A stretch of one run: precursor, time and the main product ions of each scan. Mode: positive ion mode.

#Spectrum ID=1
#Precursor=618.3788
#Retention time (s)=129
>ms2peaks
88.077|265
88.114|827
119.086|290
133.065|80
263.128|126
307.118|57
397.200|160
411.182|79
531.274|1000

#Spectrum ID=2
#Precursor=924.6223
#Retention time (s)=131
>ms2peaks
195.123|301
377.327|678
394.310|23
394.352|1000
531.268|32
546.340|28
546.359|43
553.258|39
668.350|30
804.512|25
864.503|50
864.545|28
864.600|163
866.601|50
866.626|23
924.610|220

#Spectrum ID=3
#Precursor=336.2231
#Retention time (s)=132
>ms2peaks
150.021|64
295.193|1000

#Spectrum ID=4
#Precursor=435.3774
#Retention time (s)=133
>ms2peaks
59.064|374
83.050|133
100.113|97
117.009|395
147.016|177
165.032|250
183.040|461
229.008|442
352.175|183
352.200|91
379.107|284
417.352|447
435.381|1000

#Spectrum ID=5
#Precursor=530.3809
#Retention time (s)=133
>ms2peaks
86.100|18
104.109|36
119.085|40
133.066|21
185.095|22
199.115|22
201.089|26
245.118|33
274.274|39
291.177|16
319.159|29
319.175|18
341.302|121
347.322|36
379.180|65
379.201|27
427.261|20
429.166|16
471.290|340
485.212|85
485.234|32
530.374|1000

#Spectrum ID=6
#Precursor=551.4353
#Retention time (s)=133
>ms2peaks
119.086|211
120.089|75
133.063|35
135.080|32
184.072|24
237.166|51
238.166|73
279.126|40
295.195|1000
310.131|43
399.215|29
400.223|29
491.305|21
533.277|38
534.289|728
551.435|712

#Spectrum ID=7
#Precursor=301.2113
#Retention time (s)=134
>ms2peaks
132.930|21
180.976|82
241.037|10
301.212|1000

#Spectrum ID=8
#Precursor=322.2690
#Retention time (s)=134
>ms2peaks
100.114|105
100.124|42
197.106|20
239.145|281
262.980|23
305.255|342
322.271|1000

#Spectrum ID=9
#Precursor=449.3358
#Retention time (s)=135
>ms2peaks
59.062|978
366.239|1000
391.369|258
413.336|398

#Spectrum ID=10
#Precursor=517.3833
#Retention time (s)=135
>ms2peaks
119.087|35
133.064|56
134.071|52
199.105|46
215.140|36
223.051|48
237.150|134
239.159|25
279.110|47
297.133|42
335.179|44
349.176|136
350.179|250
369.176|109
397.276|16
405.128|433
418.216|50
461.188|794
500.254|36
517.384|1000

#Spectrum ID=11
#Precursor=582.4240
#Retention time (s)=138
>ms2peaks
104.108|25
184.073|116
506.362|60
524.372|1000
582.423|134

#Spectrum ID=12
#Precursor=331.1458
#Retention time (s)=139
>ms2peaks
98.985|237
119.089|52
143.084|74
147.083|46
149.028|81
150.023|58
150.031|89
174.987|81
176.983|44
205.103|242
220.125|1000
225.063|121
235.149|915
236.112|101
237.159|58
250.141|45
252.992|87
254.985|45
254.999|76
313.131|67
314.145|84
331.146|943

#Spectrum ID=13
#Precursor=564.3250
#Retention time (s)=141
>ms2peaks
100.113|70
119.089|18
129.072|16
162.943|23
220.124|110
223.149|112
225.039|16
225.067|16
235.148|513
237.163|63
281.107|24
313.137|103
331.127|19
331.147|484
422.790|37
465.213|50
465.230|55
505.252|49
523.206|37
529.430|25
546.332|17
564.327|1000

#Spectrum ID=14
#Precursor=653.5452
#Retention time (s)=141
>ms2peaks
59.065|312
88.078|47
123.093|55
371.223|169
371.241|48
525.383|58
563.298|30
580.228|242
636.299|317
653.542|1000

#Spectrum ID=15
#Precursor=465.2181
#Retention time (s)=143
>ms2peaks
117.071|25
119.085|23
131.085|72
167.063|30
181.104|42
195.114|44
209.127|38
220.122|538
223.148|308
225.067|70
235.147|1000
237.164|285
249.163|25
253.107|37
281.111|57
299.121|41
313.140|166
330.098|28
331.146|861
405.219|79
465.219|90

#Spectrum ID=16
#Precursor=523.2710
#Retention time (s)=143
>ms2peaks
59.062|111
235.145|19
379.088|12
403.198|41
403.218|331
459.211|40
459.243|53
460.226|27
463.139|40
463.223|93
463.265|53
505.438|56
506.365|28
523.276|1000

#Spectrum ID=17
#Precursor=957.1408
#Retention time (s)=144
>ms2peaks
104.107|67
487.281|108
546.358|476
560.367|29
616.178|51
617.185|64
675.245|21
675.282|21
815.992|190
816.032|97
816.518|47
901.455|37
957.150|1000

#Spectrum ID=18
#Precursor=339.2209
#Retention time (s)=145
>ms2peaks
98.981|73
100.114|67
158.997|117
170.994|70
219.010|118
240.092|41
240.133|124
256.153|85
256.964|21
279.134|44
279.239|22
321.210|1000
322.189|96
339.217|319

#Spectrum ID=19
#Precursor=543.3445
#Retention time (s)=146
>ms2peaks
59.062|49
104.107|82
219.176|48
329.211|87
395.174|351
459.214|155
483.197|141
506.365|72
543.346|1000

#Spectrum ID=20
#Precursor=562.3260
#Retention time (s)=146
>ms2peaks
59.063|62
100.112|8
104.109|22
119.090|30
133.095|9
133.105|21
377.109|8
425.207|33
433.142|25
503.250|155
545.295|297
562.318|1000

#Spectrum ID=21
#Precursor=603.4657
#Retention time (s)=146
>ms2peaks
100.112|31
321.211|1000
433.155|24
434.159|50
603.466|626

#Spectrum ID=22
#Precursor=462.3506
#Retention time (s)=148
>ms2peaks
89.058|61
89.064|39
133.087|175
205.134|31
221.140|65
313.006|192
340.222|80
341.013|300
403.197|44
403.214|44
429.089|337
445.122|458
445.264|46
445.340|183
453.844|1000

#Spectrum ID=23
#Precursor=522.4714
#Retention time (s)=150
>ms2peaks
88.114|280
104.105|250
184.074|1000
323.026|314
378.086|45
404.231|187
434.160|194
435.163|219
449.130|370
459.196|50
504.346|235
504.357|105
504.402|157
505.223|157
505.239|359

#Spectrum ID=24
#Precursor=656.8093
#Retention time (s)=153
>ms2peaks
337.021|25
394.095|23
395.091|22
525.180|52
526.184|39
527.188|80
581.244|191
582.246|96
583.249|382
637.305|455
638.308|36
639.311|1000
640.315|61
654.334|57
656.808|107

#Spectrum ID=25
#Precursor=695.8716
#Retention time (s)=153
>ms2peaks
59.064|130
100.114|61
525.171|78
526.183|49
580.551|105
581.238|328
582.234|98
582.259|123
583.259|60
637.305|1000
638.308|641
654.328|312
655.332|120
655.360|33
657.279|42
687.299|77
695.873|61

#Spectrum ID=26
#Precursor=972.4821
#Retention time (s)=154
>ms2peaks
581.242|149
637.305|1000
638.310|28
654.332|302
972.481|202

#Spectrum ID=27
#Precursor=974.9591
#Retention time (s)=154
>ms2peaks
581.241|165
582.245|21
583.252|28
637.305|1000
638.309|126
639.310|62
640.308|37
654.331|167
655.332|23
656.333|25
659.286|762
660.293|25
966.437|39
974.952|730

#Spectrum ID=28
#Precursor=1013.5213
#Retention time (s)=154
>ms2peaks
100.112|30
581.242|122
637.305|1000
638.310|20
654.330|223
736.410|788
737.405|25
974.933|51
1013.514|309

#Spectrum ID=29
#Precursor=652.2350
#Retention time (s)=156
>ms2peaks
184.072|112
581.247|317
592.193|62
635.284|1000
637.299|477
643.325|65
644.305|43

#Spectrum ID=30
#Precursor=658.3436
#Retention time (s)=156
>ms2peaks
527.181|20
528.190|53
529.189|67
581.238|41
582.240|48
583.247|58
584.252|138
585.254|289
637.301|84
638.309|125
639.313|114
640.315|133
641.316|1000
658.336|309

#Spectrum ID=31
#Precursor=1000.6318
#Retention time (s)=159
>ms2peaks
151.097|441
347.315|514
364.340|1000
637.307|125
659.292|24
660.281|24
940.689|29

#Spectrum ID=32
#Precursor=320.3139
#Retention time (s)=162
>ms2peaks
63.046|26
71.083|55
85.100|23
89.061|399
107.071|1000
158.990|31
200.058|110
237.175|25
303.180|57
303.295|675
320.318|240

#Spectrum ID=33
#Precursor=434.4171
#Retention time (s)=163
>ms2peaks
84.084|141
88.114|362
207.056|296
322.023|369
322.040|92
377.086|749
378.092|1000
417.207|630
417.335|420
434.422|750

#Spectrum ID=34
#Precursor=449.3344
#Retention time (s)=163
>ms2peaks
59.063|694
222.880|134
449.337|1000

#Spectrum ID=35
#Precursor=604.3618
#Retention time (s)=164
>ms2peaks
74.098|214
119.084|18
119.093|12
531.280|119
604.365|1000

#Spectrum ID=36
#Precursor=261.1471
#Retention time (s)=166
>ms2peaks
54.991|47
55.063|47
98.976|1000
99.981|373
139.007|111
140.003|352
141.006|191
158.997|195
159.034|214
159.116|54
160.000|181
160.035|304
191.081|59
200.025|107
200.059|69
201.006|43
201.027|60
201.059|258
219.092|72
220.055|99
220.099|126
244.133|123

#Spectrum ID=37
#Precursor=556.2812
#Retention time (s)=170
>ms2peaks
107.049|31
131.085|25
159.080|230
175.016|58
231.078|46
253.123|37
357.067|67
371.101|28
372.102|23
373.099|77
483.194|97
539.257|1000
556.283|105

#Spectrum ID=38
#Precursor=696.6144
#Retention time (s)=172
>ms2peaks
59.066|10
83.088|18
100.113|159
184.073|36
281.248|30
309.279|97
317.270|24
463.251|7
496.350|6
565.449|7
579.500|14
581.545|72
597.321|50
597.438|8
636.456|22
636.467|9
636.484|13
637.306|13
679.411|8
679.502|35
694.396|8
696.617|1000

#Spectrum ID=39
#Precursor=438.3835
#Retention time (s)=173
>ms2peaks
84.084|91
88.117|250
100.110|166
133.086|64
149.020|162
169.023|453
169.035|202
197.130|93
207.100|191
239.148|976
309.191|175
421.272|977
421.348|1000
421.366|455

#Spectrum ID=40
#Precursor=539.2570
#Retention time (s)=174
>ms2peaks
107.053|47
119.082|22
131.084|52
131.090|26
159.078|385
175.020|81
231.076|93
478.929|15
479.190|104
483.159|75
483.194|232
539.262|1000

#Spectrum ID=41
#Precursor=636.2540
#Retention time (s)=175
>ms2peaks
83.089|35
100.114|248
229.029|27
481.151|95
524.998|27
537.222|69
554.259|186
636.254|1000

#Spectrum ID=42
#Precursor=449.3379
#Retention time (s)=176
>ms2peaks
59.063|533
328.997|37
366.178|39
449.339|1000

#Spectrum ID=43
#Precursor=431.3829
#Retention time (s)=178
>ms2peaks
59.064|207
95.090|131
100.120|135
123.115|50
198.184|126
209.176|65
226.178|202
228.192|440
244.192|1000
348.214|167
371.218|259

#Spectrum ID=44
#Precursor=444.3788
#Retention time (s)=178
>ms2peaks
59.064|392
100.108|14
324.225|26
381.375|14
385.212|28
399.244|58
426.292|60
427.243|30
427.301|30
444.382|1000

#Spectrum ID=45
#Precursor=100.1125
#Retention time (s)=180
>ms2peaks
53.041|40
55.057|1000
83.088|782
100.114|703

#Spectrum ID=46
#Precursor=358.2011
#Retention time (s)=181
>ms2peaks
91.054|25
152.065|49
165.071|47
196.919|72
229.042|98
256.971|165
341.092|1000

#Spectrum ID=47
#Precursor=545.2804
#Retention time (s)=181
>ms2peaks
119.082|94
183.035|58
183.044|204
229.000|441
329.250|78
379.120|84
396.958|43
397.188|280
435.168|1000
485.221|48

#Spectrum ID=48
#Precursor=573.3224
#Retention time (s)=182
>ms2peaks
119.079|173
133.103|87
159.111|21
161.131|294
511.217|76
555.445|157
556.312|177
573.320|1000

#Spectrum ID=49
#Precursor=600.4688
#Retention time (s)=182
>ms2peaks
88.111|19
100.112|70
133.080|8
177.112|18
379.161|67
415.251|125
415.273|70
496.220|46
538.199|16
600.470|1000

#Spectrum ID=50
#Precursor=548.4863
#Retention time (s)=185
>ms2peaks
100.113|33
119.086|270
133.064|63
235.148|23
263.126|79
307.117|48
397.203|91
411.182|58
531.276|1000
531.441|56
548.486|232

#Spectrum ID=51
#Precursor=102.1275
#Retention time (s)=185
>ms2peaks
58.068|92
60.047|853
60.069|20
60.084|108
61.067|19
74.098|62
102.130|1000

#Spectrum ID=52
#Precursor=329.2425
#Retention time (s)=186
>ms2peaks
59.064|7
80.974|17
98.985|122
174.990|60
176.989|32
251.002|44
251.014|15
253.001|67
329.243|1000

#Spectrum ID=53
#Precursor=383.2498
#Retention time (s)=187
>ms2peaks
323.226|1000
383.254|310

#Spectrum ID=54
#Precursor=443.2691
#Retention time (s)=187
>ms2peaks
309.208|468
323.226|1000
383.242|207
383.289|33
443.268|505

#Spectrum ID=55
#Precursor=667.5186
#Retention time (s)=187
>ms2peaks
88.077|8
309.210|250
323.224|219
383.247|38
415.271|5
607.500|135
665.444|8
667.518|1000

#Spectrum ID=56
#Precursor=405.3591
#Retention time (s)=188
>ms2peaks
57.069|155
59.064|118
71.091|173
195.117|716
305.158|179
320.235|275
323.223|1000
327.299|371
345.217|286

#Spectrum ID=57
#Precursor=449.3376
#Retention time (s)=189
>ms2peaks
59.063|267
104.993|39
104.999|28
117.009|71
147.019|30
243.024|116
367.281|1000
375.171|32
389.235|54
389.263|285
393.068|65
417.155|34
449.341|842

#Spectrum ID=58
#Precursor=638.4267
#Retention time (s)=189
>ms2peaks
59.063|222
363.158|9
419.198|10
475.292|11
526.190|15
553.275|8
582.236|68
593.358|23
621.308|122
638.428|1000

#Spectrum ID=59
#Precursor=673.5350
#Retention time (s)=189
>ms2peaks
329.243|1000
367.281|196
389.260|53
574.395|31
613.497|73
673.532|598

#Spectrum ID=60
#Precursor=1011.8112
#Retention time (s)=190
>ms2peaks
309.209|46
383.251|22
401.256|30
635.488|35
653.503|28
667.518|933
727.539|129
1011.807|1000

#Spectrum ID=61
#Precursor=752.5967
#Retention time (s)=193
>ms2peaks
88.113|95
149.023|93
220.166|58
221.174|314
250.177|277
266.174|97
279.159|54
362.304|126
367.282|360
381.172|65
391.284|656
408.308|1000
468.227|285
632.469|45
665.310|39
665.330|37
689.505|259
690.503|433
692.475|45
692.503|172
735.440|36
752.597|302

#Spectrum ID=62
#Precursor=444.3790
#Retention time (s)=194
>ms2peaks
59.063|343
88.121|14
100.113|46
299.163|9
310.210|16
315.177|27
323.228|42
324.228|141
384.247|27
384.266|18
384.283|10
399.242|9
399.272|10
426.347|7
427.250|46
427.382|25
444.379|1000

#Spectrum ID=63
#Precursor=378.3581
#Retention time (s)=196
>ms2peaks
71.088|32
89.063|82
100.113|101
150.028|39
151.094|148
151.102|46
167.086|25
201.046|127
255.990|21
256.963|67
257.952|21
279.093|1000
295.219|33
361.328|642
378.362|104

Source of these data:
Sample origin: Homo sapiens
Study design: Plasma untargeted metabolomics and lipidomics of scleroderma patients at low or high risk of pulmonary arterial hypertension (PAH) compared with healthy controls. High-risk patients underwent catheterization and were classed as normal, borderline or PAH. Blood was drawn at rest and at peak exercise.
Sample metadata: clinical group: scleroderma with PAH; method: reversed-phase LC-MS, positive mode, QTOF; treatment: rest; material: plasma
Title: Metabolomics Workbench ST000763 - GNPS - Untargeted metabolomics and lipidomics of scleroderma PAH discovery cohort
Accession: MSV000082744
